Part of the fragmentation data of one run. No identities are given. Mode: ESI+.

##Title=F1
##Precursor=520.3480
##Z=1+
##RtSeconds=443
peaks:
mz[60.0819] = 17.5
mz[67.0552] = 3.3
mz[71.0740] = 6.3
mz[81.0712] = 3.1
mz[86.0977] = 58.6
mz[95.0870] = 2.1
mz[98.9855] = 3.4
mz[104.1085] = 94.4
mz[125.0017] = 33.6
mz[184.0760] = 100.0
mz[502.3365] = 6.6
mz[520.3472] = 36.2
END

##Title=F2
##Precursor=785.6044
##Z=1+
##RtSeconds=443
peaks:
mz[67.0553] = 6.1
mz[81.0710] = 13.1
mz[93.0712] = 10.0
mz[95.0869] = 13.9
mz[105.0714] = 6.0
mz[107.0871] = 13.2
mz[109.1028] = 10.4
mz[119.0873] = 7.8
mz[121.1030] = 10.0
mz[133.1031] = 7.9
mz[135.1188] = 10.8
mz[147.1190] = 8.8
mz[149.1346] = 7.6
mz[161.1348] = 8.6
mz[215.1825] = 8.4
mz[339.2727] = 11.6
mz[357.2836] = 100.0
mz[375.2944] = 4.7
END

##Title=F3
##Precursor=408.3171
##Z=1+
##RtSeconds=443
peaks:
mz[81.0711] = 21.4
mz[93.0713] = 17.2
mz[95.0868] = 16.6
mz[105.0714] = 11.4
mz[107.0870] = 15.3
mz[119.0875] = 19.9
mz[126.0238] = 49.1
mz[133.1031] = 16.7
mz[135.1186] = 11.5
mz[147.1190] = 12.1
mz[149.0980] = 10.4
mz[159.1189] = 11.9
mz[213.1666] = 14.0
mz[319.2457] = 10.8
mz[337.2571] = 40.0
mz[355.2680] = 100.0
mz[373.2786] = 48.2
mz[408.3152] = 17.6
END

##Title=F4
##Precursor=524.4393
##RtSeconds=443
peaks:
mz[69.0710] = 6.0
mz[81.0708] = 5.1
mz[86.0977] = 100.0
mz[95.0870] = 4.2
mz[109.1029] = 3.1
mz[123.1184] = 2.0
mz[132.1039] = 93.8
mz[165.0935] = 22.2
mz[205.1261] = 2.0
mz[425.3467] = 12.8
mz[443.3579] = 5.1
END

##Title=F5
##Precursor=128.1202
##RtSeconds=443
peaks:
mz[55.0553] = 2.6
mz[58.0662] = 7.1
mz[59.0615] = 4.4
mz[68.0505] = 3.0
mz[70.0662] = 49.4
mz[82.0663] = 12.5
mz[85.0773] = 22.2
mz[86.0613] = 8.0
mz[100.0771] = 2.6
mz[100.0884] = 3.0
mz[111.0934] = 100.0
mz[128.1201] = 12.6
END

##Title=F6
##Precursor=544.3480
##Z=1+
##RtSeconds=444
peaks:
mz[60.0819] = 16.7
mz[67.0553] = 2.0
mz[71.0740] = 6.6
mz[81.0710] = 2.6
mz[86.0977] = 52.1
mz[98.9855] = 5.6
mz[104.1086] = 82.8
mz[125.0017] = 29.5
mz[152.0591] = 10.1
mz[184.0761] = 100.0
mz[526.3374] = 5.8
mz[544.3483] = 23.5
END

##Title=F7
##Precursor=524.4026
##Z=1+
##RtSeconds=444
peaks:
mz[69.0710] = 5.4
mz[81.0711] = 4.2
mz[86.0978] = 99.0
mz[95.0868] = 4.4
mz[109.1029] = 3.1
mz[132.1040] = 100.0
mz[137.1346] = 2.1
mz[165.0935] = 22.8
mz[205.1254] = 3.5
mz[425.3484] = 14.4
mz[443.3587] = 5.6
END

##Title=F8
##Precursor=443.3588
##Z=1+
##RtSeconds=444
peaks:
mz[55.0553] = 10.9
mz[67.0554] = 8.8
mz[69.0710] = 26.4
mz[79.0554] = 4.3
mz[81.0711] = 28.4
mz[83.0868] = 6.9
mz[93.0713] = 6.1
mz[95.0870] = 23.8
mz[109.1029] = 16.2
mz[123.1184] = 7.6
mz[137.0985] = 8.2
mz[137.1343] = 7.7
mz[149.0983] = 13.1
mz[165.0937] = 100.0
mz[191.1094] = 5.4
mz[205.1256] = 9.1
mz[231.1417] = 6.1
mz[425.3470] = 10.9
END

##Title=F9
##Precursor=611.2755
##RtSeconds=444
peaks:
mz[81.0712] = 11.6
mz[86.0976] = 14.5
mz[95.0871] = 12.2
mz[126.0240] = 84.9
mz[165.0940] = 17.3
mz[199.1517] = 13.5
mz[208.0673] = 17.2
mz[227.1461] = 12.9
mz[235.1521] = 13.9
mz[253.1619] = 12.1
mz[317.2314] = 26.0
mz[335.2416] = 50.2
mz[353.2536] = 13.5
mz[460.2567] = 44.1
mz[478.2688] = 100.0
mz[496.2809] = 30.7
mz[514.2912] = 70.8
mz[531.3214] = 14.8
END

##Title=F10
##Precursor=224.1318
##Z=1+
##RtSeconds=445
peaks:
mz[56.9433] = 15.6
mz[58.0662] = 13.7
mz[60.0819] = 8.7
mz[72.9382] = 12.3
mz[79.0554] = 23.6
mz[91.0556] = 15.2
mz[93.0713] = 72.1
mz[97.9703] = 11.2
mz[113.9654] = 62.8
mz[119.0510] = 7.9
mz[121.0666] = 26.7
mz[131.9764] = 13.0
mz[141.9606] = 27.9
mz[155.9770] = 11.7
mz[159.9715] = 45.1
mz[165.0571] = 35.2
mz[200.9753] = 9.5
mz[224.1313] = 100.0
END

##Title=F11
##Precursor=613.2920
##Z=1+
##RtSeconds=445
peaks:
mz[81.0711] = 11.4
mz[95.0868] = 10.6
mz[107.0872] = 10.6
mz[126.0238] = 82.6
mz[157.1035] = 12.5
mz[159.1194] = 13.2
mz[185.1351] = 12.0
mz[199.1510] = 15.1
mz[208.0669] = 14.6
mz[209.1354] = 22.6
mz[213.1664] = 12.1
mz[227.1465] = 18.8
mz[319.2466] = 21.0
mz[337.2571] = 44.8
mz[462.2738] = 100.0
mz[480.2845] = 58.9
mz[498.2956] = 46.8
mz[516.3057] = 18.5
END

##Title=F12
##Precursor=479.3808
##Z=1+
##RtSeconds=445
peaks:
mz[55.0553] = 7.6
mz[67.0552] = 8.1
mz[69.0710] = 20.8
mz[81.0711] = 25.5
mz[83.0867] = 6.7
mz[95.0870] = 24.6
mz[109.1028] = 13.1
mz[123.1185] = 10.6
mz[137.1348] = 7.0
mz[149.0983] = 9.8
mz[165.0935] = 100.0
mz[177.0934] = 6.6
mz[191.1098] = 6.8
mz[203.1095] = 5.4
mz[205.1252] = 12.6
mz[231.1406] = 5.7
mz[425.3475] = 32.8
mz[443.3556] = 7.0
END

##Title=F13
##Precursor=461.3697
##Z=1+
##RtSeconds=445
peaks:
mz[55.0554] = 8.9
mz[67.0553] = 8.3
mz[69.0709] = 22.4
mz[81.0711] = 29.1
mz[83.0867] = 7.8
mz[95.0870] = 25.4
mz[109.1027] = 14.3
mz[119.0873] = 7.0
mz[123.1186] = 7.9
mz[137.0982] = 7.4
mz[137.1343] = 7.5
mz[149.0982] = 12.0
mz[165.0935] = 100.0
mz[191.1092] = 8.4
mz[203.1095] = 6.9
mz[205.1252] = 15.5
mz[217.1247] = 5.3
mz[425.3471] = 17.1
END

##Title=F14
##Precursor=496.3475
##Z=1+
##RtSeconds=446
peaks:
mz[60.0819] = 7.1
mz[71.0740] = 2.2
mz[86.0977] = 32.1
mz[98.9856] = 2.7
mz[104.1085] = 8.1
mz[125.0017] = 21.8
mz[184.0761] = 100.0
mz[496.3463] = 6.4
END

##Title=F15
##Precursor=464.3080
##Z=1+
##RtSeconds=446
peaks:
mz[67.0553] = 7.9
mz[69.0711] = 7.7
mz[81.0711] = 18.6
mz[93.0712] = 11.8
mz[95.0870] = 12.6
mz[119.0872] = 7.9
mz[145.1029] = 7.8
mz[149.0982] = 35.9
mz[150.1016] = 8.9
mz[151.0773] = 9.9
mz[154.0644] = 11.7
mz[189.1299] = 14.7
mz[191.0724] = 8.2
mz[197.0841] = 100.0
mz[231.1045] = 8.8
mz[237.1148] = 12.6
mz[401.2353] = 9.4
mz[419.2483] = 13.2
END

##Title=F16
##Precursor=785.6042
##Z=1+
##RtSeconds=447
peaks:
mz[67.0553] = 6.2
mz[81.0710] = 15.1
mz[93.0712] = 8.7
mz[95.0869] = 15.2
mz[105.0714] = 7.1
mz[107.0871] = 10.6
mz[109.1028] = 10.6
mz[119.0873] = 7.4
mz[121.1030] = 10.5
mz[133.1031] = 8.8
mz[135.1188] = 12.1
mz[147.1189] = 8.3
mz[149.1346] = 8.0
mz[161.1348] = 8.2
mz[175.1505] = 5.6
mz[215.1824] = 8.2
mz[339.2728] = 9.9
mz[357.2836] = 100.0
END

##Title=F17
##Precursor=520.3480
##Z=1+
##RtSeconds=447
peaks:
mz[60.0819] = 16.3
mz[67.0553] = 2.5
mz[71.0739] = 4.9
mz[81.0711] = 2.9
mz[86.0977] = 50.4
mz[95.0867] = 2.5
mz[98.9858] = 2.8
mz[104.1085] = 92.4
mz[125.0018] = 27.0
mz[184.0761] = 100.0
mz[502.3364] = 6.6
mz[520.3475] = 37.2
END

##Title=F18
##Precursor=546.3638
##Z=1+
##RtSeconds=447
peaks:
mz[60.0818] = 17.8
mz[67.0553] = 2.3
mz[71.0740] = 5.7
mz[81.0711] = 2.3
mz[86.0976] = 50.2
mz[98.9856] = 3.3
mz[104.1085] = 100.0
mz[125.0017] = 27.5
mz[184.0760] = 99.0
mz[528.3523] = 6.9
mz[546.3629] = 38.9
END

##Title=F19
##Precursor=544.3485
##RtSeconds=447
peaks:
mz[60.0819] = 16.1
mz[67.0553] = 2.0
mz[71.0740] = 3.9
mz[86.0977] = 53.2
mz[95.0869] = 3.0
mz[98.9854] = 2.8
mz[104.1086] = 91.1
mz[125.0017] = 27.1
mz[152.0590] = 10.1
mz[184.0760] = 100.0
mz[526.3386] = 7.1
mz[544.3469] = 33.0
END

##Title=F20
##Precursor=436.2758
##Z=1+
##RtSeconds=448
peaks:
mz[55.0553] = 6.9
mz[67.0553] = 8.7
mz[81.0711] = 23.3
mz[91.0555] = 7.3
mz[93.0712] = 21.7
mz[95.0869] = 31.7
mz[107.0872] = 10.9
mz[109.1029] = 9.2
mz[121.1029] = 7.2
mz[123.1187] = 10.5
mz[149.0981] = 9.4
mz[151.0776] = 9.5
mz[154.0652] = 8.1
mz[169.0876] = 7.1
mz[197.0839] = 100.0
mz[231.1048] = 7.4
mz[235.1001] = 10.6
mz[401.2371] = 14.1
END

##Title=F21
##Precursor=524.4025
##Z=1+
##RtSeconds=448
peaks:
mz[60.0819] = 2.0
mz[69.0709] = 3.9
mz[81.0713] = 2.3
mz[86.0977] = 94.5
mz[87.1010] = 2.4
mz[104.1087] = 7.0
mz[109.1028] = 2.4
mz[125.0018] = 4.4
mz[132.1039] = 100.0
mz[165.0935] = 13.1
mz[184.0763] = 14.5
mz[185.0795] = 4.1
mz[425.3476] = 8.2
mz[443.3581] = 4.1
END

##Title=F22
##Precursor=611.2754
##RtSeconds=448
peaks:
mz[81.0711] = 12.1
mz[126.0238] = 73.4
mz[157.1027] = 12.3
mz[199.1514] = 10.8
mz[208.0665] = 24.2
mz[209.1369] = 10.0
mz[225.1673] = 9.8
mz[227.1463] = 17.5
mz[235.1514] = 9.5
mz[253.1621] = 9.5
mz[317.2317] = 18.9
mz[335.2413] = 55.3
mz[353.2542] = 10.8
mz[460.2580] = 43.8
mz[478.2688] = 100.0
mz[496.2776] = 26.6
mz[514.2908] = 66.7
mz[531.3203] = 20.0
END

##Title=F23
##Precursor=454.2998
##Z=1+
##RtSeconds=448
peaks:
mz[57.0346] = 5.9
mz[57.0710] = 27.0
mz[62.0611] = 26.8
mz[67.0552] = 4.8
mz[69.0710] = 4.5
mz[71.0867] = 16.6
mz[81.0710] = 5.1
mz[83.0868] = 5.4
mz[85.0297] = 31.3
mz[85.1024] = 9.7
mz[95.0869] = 6.4
mz[98.9855] = 5.1
mz[104.1088] = 7.8
mz[109.1029] = 5.5
mz[282.2837] = 10.7
mz[313.2781] = 100.0
mz[393.2448] = 6.8
mz[436.2874] = 5.8
END

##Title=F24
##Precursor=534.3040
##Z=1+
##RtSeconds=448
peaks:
mz[60.0819] = 3.9
mz[71.0740] = 3.8
mz[86.0977] = 23.4
mz[104.1085] = 100.0
mz[475.2292] = 26.6
mz[534.3030] = 23.2
END

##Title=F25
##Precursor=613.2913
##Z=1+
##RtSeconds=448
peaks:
mz[105.0715] = 8.3
mz[119.0874] = 8.0
mz[126.0239] = 58.6
mz[145.1035] = 8.4
mz[157.1034] = 8.4
mz[159.1191] = 10.3
mz[185.1348] = 8.4
mz[199.1513] = 11.3
mz[208.0669] = 14.2
mz[209.1355] = 15.1
mz[213.1672] = 9.0
mz[227.1463] = 13.0
mz[319.2464] = 16.3
mz[337.2572] = 33.2
mz[462.2739] = 100.0
mz[480.2845] = 57.7
mz[498.2956] = 45.1
mz[516.3055] = 19.7
END

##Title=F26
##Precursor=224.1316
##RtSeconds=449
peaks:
mz[56.9433] = 16.0
mz[58.0662] = 14.5
mz[60.0818] = 8.3
mz[72.9382] = 13.7
mz[79.0555] = 19.2
mz[91.0555] = 18.8
mz[93.0713] = 65.6
mz[97.9703] = 12.8
mz[113.9654] = 56.3
mz[119.0510] = 7.5
mz[121.0667] = 23.4
mz[131.9761] = 14.5
mz[141.9607] = 23.3
mz[155.9770] = 9.9
mz[159.9715] = 38.7
mz[165.0570] = 40.5
mz[200.9754] = 7.7
mz[224.1314] = 100.0
END

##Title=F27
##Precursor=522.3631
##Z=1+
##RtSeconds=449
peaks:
mz[60.0819] = 6.6
mz[71.0740] = 2.2
mz[86.0977] = 30.8
mz[98.9856] = 2.5
mz[104.1085] = 5.1
mz[125.0017] = 20.0
mz[184.0760] = 100.0
mz[522.3621] = 4.9
END

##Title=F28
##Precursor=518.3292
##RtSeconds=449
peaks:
mz[57.0710] = 5.3
mz[60.0819] = 4.8
mz[71.0739] = 3.4
mz[71.0866] = 3.2
mz[86.0977] = 22.6
mz[104.1085] = 100.0
mz[146.9838] = 11.3
mz[184.0757] = 5.0
mz[313.2787] = 6.7
mz[459.2546] = 37.6
mz[518.3289] = 32.4
END

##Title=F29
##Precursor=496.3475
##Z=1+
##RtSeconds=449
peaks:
mz[57.0710] = 3.1
mz[60.0819] = 14.1
mz[71.0741] = 4.2
mz[71.0866] = 2.3
mz[86.0977] = 46.6
mz[98.9855] = 2.6
mz[104.1085] = 100.0
mz[125.0017] = 24.5
mz[184.0760] = 96.6
mz[313.2780] = 2.4
mz[478.3356] = 8.8
mz[496.3467] = 45.6
END

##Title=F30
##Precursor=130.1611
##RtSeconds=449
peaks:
mz[57.0709] = 6.6
mz[74.0247] = 5.6
mz[74.0975] = 7.4
mz[77.9999] = 14.3
mz[84.0456] = 2.0
mz[84.0820] = 5.6
mz[86.0077] = 3.8
mz[86.0978] = 2.1
mz[87.0053] = 82.4
mz[88.1134] = 49.6
mz[96.0107] = 6.1
mz[113.9654] = 14.9
mz[130.1610] = 100.0
END

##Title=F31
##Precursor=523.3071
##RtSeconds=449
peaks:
mz[60.0819] = 7.3
mz[71.0741] = 2.9
mz[86.0977] = 34.1
mz[87.1010] = 3.2
mz[98.9855] = 2.3
mz[104.1085] = 12.3
mz[125.0017] = 21.0
mz[184.0761] = 100.0
mz[185.0795] = 11.6
mz[478.3359] = 2.3
END

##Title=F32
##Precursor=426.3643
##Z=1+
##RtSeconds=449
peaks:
mz[57.0345] = 2.7
mz[57.0709] = 2.5
mz[60.0818] = 11.0
mz[69.0710] = 2.3
mz[81.0710] = 2.4
mz[83.0867] = 2.7
mz[85.0297] = 100.0
mz[95.0867] = 3.4
mz[144.1036] = 2.6
mz[165.0936] = 4.6
mz[426.3633] = 61.0
END

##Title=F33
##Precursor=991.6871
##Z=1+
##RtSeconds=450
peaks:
mz[57.0711] = 2.2
mz[60.0819] = 14.8
mz[71.0740] = 4.1
mz[86.0977] = 51.6
mz[98.9856] = 2.4
mz[104.1086] = 98.5
mz[125.0018] = 26.7
mz[184.0761] = 100.0
mz[313.2782] = 2.4
mz[478.3357] = 6.3
mz[496.3470] = 72.2
mz[991.6887] = 6.9
END

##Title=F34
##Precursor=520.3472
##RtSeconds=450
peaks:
mz[60.0819] = 15.9
mz[67.0555] = 3.5
mz[71.0740] = 5.4
mz[81.0712] = 3.4
mz[86.0977] = 55.5
mz[95.0870] = 2.6
mz[98.9860] = 2.9
mz[104.1086] = 92.7
mz[125.0018] = 32.7
mz[184.0762] = 100.0
mz[502.3357] = 5.7
mz[520.3472] = 37.5
END

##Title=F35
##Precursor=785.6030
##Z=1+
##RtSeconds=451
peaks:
mz[67.0553] = 6.5
mz[81.0712] = 15.8
mz[93.0712] = 8.8
mz[95.0870] = 15.9
mz[105.0713] = 6.1
mz[107.0872] = 14.1
mz[109.1029] = 11.0
mz[119.0876] = 9.1
mz[121.1030] = 9.9
mz[133.1037] = 9.1
mz[135.1189] = 12.4
mz[147.1191] = 11.5
mz[149.1348] = 7.2
mz[161.1347] = 8.2
mz[195.1404] = 6.3
mz[215.1827] = 7.5
mz[339.2704] = 9.7
mz[357.2834] = 100.0
END

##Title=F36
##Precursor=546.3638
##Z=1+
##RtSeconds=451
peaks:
mz[60.0819] = 15.0
mz[67.0552] = 2.3
mz[71.0740] = 5.0
mz[86.0977] = 49.1
mz[98.9856] = 3.0
mz[104.1085] = 78.2
mz[125.0018] = 27.0
mz[184.0761] = 100.0
mz[528.3531] = 6.6
mz[546.3634] = 32.2
END

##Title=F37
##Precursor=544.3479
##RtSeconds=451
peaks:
mz[60.0819] = 17.2
mz[67.0553] = 3.0
mz[69.0708] = 2.5
mz[71.0741] = 3.9
mz[81.0709] = 2.5
mz[86.0977] = 54.4
mz[98.9855] = 2.9
mz[104.1085] = 78.7
mz[125.0018] = 28.2
mz[146.9838] = 3.9
mz[152.0589] = 6.7
mz[184.0760] = 100.0
mz[485.2693] = 4.3
mz[526.3357] = 7.3
mz[544.3473] = 38.1
END

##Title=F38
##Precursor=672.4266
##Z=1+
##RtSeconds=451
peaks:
mz[57.0709] = 49.2
mz[61.0294] = 9.1
mz[67.0552] = 10.4
mz[69.0711] = 8.9
mz[71.0865] = 31.8
mz[81.0711] = 12.5
mz[83.0867] = 12.4
mz[85.0295] = 27.1
mz[85.1023] = 23.9
mz[91.0404] = 10.4
mz[95.0869] = 27.8
mz[97.0299] = 9.5
mz[109.1028] = 13.3
mz[145.0515] = 8.7
mz[163.0626] = 17.8
mz[239.2399] = 27.7
mz[313.2781] = 100.0
mz[331.2893] = 50.7
END

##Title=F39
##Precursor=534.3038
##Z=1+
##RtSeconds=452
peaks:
mz[60.0818] = 2.8
mz[71.0740] = 3.7
mz[86.0977] = 25.6
mz[104.1085] = 100.0
mz[184.0760] = 2.2
mz[475.2287] = 26.7
mz[534.3021] = 21.6
END

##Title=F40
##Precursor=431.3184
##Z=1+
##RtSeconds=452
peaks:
mz[55.0553] = 13.6
mz[57.0710] = 12.3
mz[60.0454] = 48.0
mz[69.0708] = 20.9
mz[81.0711] = 9.7
mz[83.0868] = 17.6
mz[88.0407] = 13.0
mz[95.0868] = 13.2
mz[97.1025] = 18.3
mz[106.0515] = 100.0
mz[116.0359] = 45.0
mz[145.0630] = 99.0
mz[163.0734] = 13.6
mz[280.2673] = 18.1
mz[298.2783] = 39.4
mz[326.2737] = 64.0
mz[395.2957] = 18.8
mz[413.3068] = 57.6
END

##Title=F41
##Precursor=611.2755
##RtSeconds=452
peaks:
mz[81.0710] = 9.8
mz[95.0868] = 10.7
mz[126.0238] = 84.8
mz[157.1036] = 12.1
mz[183.1198] = 10.8
mz[208.0670] = 28.0
mz[209.1358] = 12.0
mz[227.1469] = 17.1
mz[235.1514] = 14.5
mz[253.1626] = 14.2
mz[317.2309] = 14.7
mz[335.2415] = 63.7
mz[353.2515] = 12.7
mz[460.2570] = 38.1
mz[478.2690] = 100.0
mz[496.2796] = 23.4
mz[514.2904] = 64.3
mz[531.3167] = 12.3
END

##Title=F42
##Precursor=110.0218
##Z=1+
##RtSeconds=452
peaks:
mz[72.9381] = 2.1
mz[77.9999] = 15.0
mz[87.0053] = 100.0
mz[96.0107] = 9.0
END

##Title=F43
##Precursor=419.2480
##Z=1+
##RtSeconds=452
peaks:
mz[55.0553] = 9.3
mz[57.0710] = 46.2
mz[67.0553] = 10.1
mz[71.0866] = 95.9
mz[81.0712] = 27.7
mz[85.1025] = 46.8
mz[93.0713] = 15.0
mz[95.0872] = 27.6
mz[105.0717] = 7.9
mz[107.0870] = 13.9
mz[123.1186] = 9.4
mz[127.1500] = 7.9
mz[149.0256] = 83.5
mz[154.0643] = 7.5
mz[197.0837] = 100.0
mz[251.1308] = 8.4
mz[401.2382] = 11.1
mz[419.2473] = 9.4
END

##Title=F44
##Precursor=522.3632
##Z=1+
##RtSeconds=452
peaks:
mz[60.0819] = 6.2
mz[71.0740] = 2.5
mz[86.0976] = 29.9
mz[98.9856] = 2.0
mz[104.1086] = 4.1
mz[125.0017] = 19.8
mz[184.0760] = 100.0
mz[522.3632] = 4.8
END

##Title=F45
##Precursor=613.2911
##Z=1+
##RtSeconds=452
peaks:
mz[81.0711] = 9.0
mz[95.0870] = 8.7
mz[107.0871] = 10.4
mz[119.0874] = 9.1
mz[126.0238] = 66.7
mz[157.1036] = 10.8
mz[159.1192] = 12.3
mz[199.1511] = 11.4
mz[208.0669] = 13.1
mz[209.1355] = 19.3
mz[213.1669] = 11.8
mz[227.1466] = 14.9
mz[319.2468] = 17.0
mz[337.2572] = 35.0
mz[462.2737] = 100.0
mz[480.2844] = 59.7
mz[498.2955] = 47.2
mz[516.3055] = 18.2
END

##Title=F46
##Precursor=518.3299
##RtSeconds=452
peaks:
mz[57.0710] = 5.9
mz[60.0818] = 4.7
mz[71.0739] = 4.4
mz[71.0865] = 2.3
mz[86.0977] = 25.8
mz[95.0868] = 2.4
mz[104.1086] = 100.0
mz[146.9839] = 11.1
mz[184.0760] = 7.3
mz[313.2785] = 6.4
mz[459.2545] = 43.9
mz[518.3295] = 35.5
END

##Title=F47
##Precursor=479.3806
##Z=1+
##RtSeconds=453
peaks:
mz[55.0553] = 6.0
mz[67.0553] = 5.4
mz[69.0710] = 16.6
mz[81.0711] = 20.4
mz[83.0867] = 6.2
mz[95.0870] = 15.4
mz[107.0873] = 4.1
mz[109.1027] = 12.0
mz[123.1184] = 5.7
mz[137.0984] = 4.6
mz[137.1345] = 5.0
mz[149.0983] = 6.0
mz[165.0936] = 100.0
mz[177.0934] = 4.2
mz[203.1098] = 3.9
mz[205.1252] = 12.5
mz[425.3479] = 21.0
mz[443.3566] = 12.6
END

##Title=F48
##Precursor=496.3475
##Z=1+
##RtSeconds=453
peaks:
mz[57.0710] = 3.3
mz[60.0819] = 14.4
mz[71.0741] = 3.9
mz[71.0865] = 2.5
mz[86.0977] = 51.0
mz[98.9855] = 2.9
mz[104.1086] = 92.2
mz[125.0018] = 26.3
mz[184.0761] = 100.0
mz[478.3368] = 7.6
mz[496.3468] = 37.0
END

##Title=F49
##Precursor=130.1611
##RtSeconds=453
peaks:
mz[57.0710] = 6.8
mz[72.9382] = 1.4
mz[74.0248] = 5.5
mz[74.0975] = 6.5
mz[77.9999] = 10.5
mz[84.0455] = 1.6
mz[84.0820] = 4.8
mz[86.0078] = 2.4
mz[86.0977] = 3.2
mz[87.0053] = 67.5
mz[88.1134] = 50.5
mz[96.0106] = 4.6
mz[113.9655] = 11.1
mz[130.1610] = 100.0
END

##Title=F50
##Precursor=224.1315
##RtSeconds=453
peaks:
mz[56.9433] = 18.4
mz[58.0662] = 15.1
mz[60.0819] = 10.2
mz[72.9382] = 17.8
mz[79.0554] = 20.2
mz[91.0556] = 15.1
mz[93.0713] = 65.1
mz[97.9702] = 14.9
mz[113.9654] = 77.7
mz[119.0510] = 8.0
mz[121.0666] = 22.2
mz[131.9762] = 23.3
mz[141.9608] = 37.4
mz[155.9773] = 11.2
mz[159.9715] = 55.9
mz[165.0571] = 36.2
mz[200.9754] = 11.3
mz[224.1314] = 100.0
END

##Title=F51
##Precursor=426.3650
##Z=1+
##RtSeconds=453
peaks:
mz[55.0552] = 3.7
mz[57.0345] = 2.9
mz[60.0819] = 11.8
mz[69.0710] = 2.8
mz[81.0711] = 4.0
mz[83.0865] = 2.2
mz[85.0297] = 100.0
mz[93.0711] = 3.0
mz[95.0869] = 5.5
mz[144.1045] = 2.9
mz[165.0931] = 11.8
mz[367.2877] = 3.2
mz[373.2778] = 2.2
mz[426.3638] = 56.2
END

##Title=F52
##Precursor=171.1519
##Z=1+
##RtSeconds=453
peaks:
mz[55.0553] = 21.1
mz[58.9728] = 3.1
mz[68.9546] = 2.2
mz[72.0455] = 88.1
mz[82.1169] = 2.7
mz[83.0868] = 26.6
mz[89.0723] = 77.9
mz[100.1133] = 4.1
mz[171.1517] = 100.0
END

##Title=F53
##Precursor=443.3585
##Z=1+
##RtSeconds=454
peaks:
mz[55.0553] = 6.1
mz[67.0554] = 4.8
mz[69.0710] = 15.6
mz[81.0711] = 18.6
mz[83.0869] = 7.3
mz[95.0872] = 13.6
mz[109.1029] = 8.3
mz[119.0875] = 4.1
mz[121.1026] = 3.2
mz[137.0985] = 10.6
mz[137.1347] = 3.6
mz[149.0985] = 7.6
mz[165.0935] = 100.0
mz[191.1093] = 3.1
mz[203.1092] = 4.2
mz[205.1251] = 6.5
mz[425.3467] = 3.4
mz[443.3582] = 6.5
END

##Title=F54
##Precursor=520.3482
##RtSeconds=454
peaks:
mz[60.0819] = 14.3
mz[67.0553] = 2.7
mz[69.0708] = 2.0
mz[71.0742] = 4.1
mz[81.0711] = 3.5
mz[86.0977] = 47.9
mz[95.0870] = 2.8
mz[98.9854] = 3.0
mz[104.1086] = 83.3
mz[125.0017] = 26.5
mz[184.0761] = 100.0
mz[502.3356] = 7.0
mz[520.3474] = 33.5
END

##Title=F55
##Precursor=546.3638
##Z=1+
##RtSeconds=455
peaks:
mz[60.0819] = 17.2
mz[67.0553] = 2.0
mz[71.0741] = 5.6
mz[86.0977] = 51.4
mz[93.0714] = 2.1
mz[98.9858] = 2.6
mz[104.1086] = 92.4
mz[125.0018] = 27.0
mz[184.0762] = 100.0
mz[528.3525] = 6.2
mz[546.3636] = 32.5
END

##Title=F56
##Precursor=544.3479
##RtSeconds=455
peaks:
mz[60.0818] = 19.1
mz[67.0551] = 3.4
mz[69.0708] = 2.9
mz[71.0740] = 3.5
mz[81.0711] = 3.9
mz[86.0977] = 61.1
mz[95.0871] = 3.8
mz[98.9856] = 3.3
mz[104.1086] = 100.0
mz[125.0018] = 29.2
mz[146.9841] = 8.0
mz[152.0599] = 3.1
mz[165.0932] = 2.5
mz[184.0761] = 92.6
mz[461.4304] = 2.7
mz[485.2711] = 11.3
mz[526.3380] = 6.6
mz[544.3475] = 44.5
END

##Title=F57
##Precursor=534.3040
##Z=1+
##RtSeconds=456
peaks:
mz[60.0818] = 3.5
mz[71.0741] = 2.8
mz[86.0977] = 25.6
mz[104.1085] = 100.0
mz[162.9580] = 2.9
mz[184.0763] = 2.5
mz[475.2286] = 25.1
mz[534.3018] = 21.2
END

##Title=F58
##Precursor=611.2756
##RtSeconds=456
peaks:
mz[95.0870] = 9.7
mz[126.0238] = 68.7
mz[157.1033] = 10.5
mz[165.0933] = 9.3
mz[169.1028] = 8.2
mz[185.1350] = 12.5
mz[208.0665] = 17.7
mz[227.1456] = 14.1
mz[229.1632] = 8.6
mz[235.1510] = 16.2
mz[253.1631] = 12.8
mz[317.2309] = 20.2
mz[335.2417] = 47.2
mz[460.2565] = 49.3
mz[478.2691] = 100.0
mz[496.2792] = 20.9
mz[514.2878] = 43.0
mz[531.3170] = 15.5
END

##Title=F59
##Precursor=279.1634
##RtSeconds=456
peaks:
mz[57.0709] = 4.3
mz[81.0711] = 2.1
mz[121.0303] = 3.6
mz[149.0255] = 100.0
mz[173.0542] = 3.1
mz[201.0491] = 15.4
mz[219.0599] = 27.2
END

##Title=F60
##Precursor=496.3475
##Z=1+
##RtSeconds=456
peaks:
mz[57.0709] = 3.9
mz[60.0818] = 16.6
mz[71.0740] = 4.6
mz[86.0976] = 50.6
mz[98.9855] = 2.8
mz[104.1085] = 94.1
mz[125.0017] = 26.5
mz[184.0760] = 100.0
mz[478.3363] = 7.4
mz[496.3467] = 39.7
END

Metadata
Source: Mus musculus
MS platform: Q Exactive
Study: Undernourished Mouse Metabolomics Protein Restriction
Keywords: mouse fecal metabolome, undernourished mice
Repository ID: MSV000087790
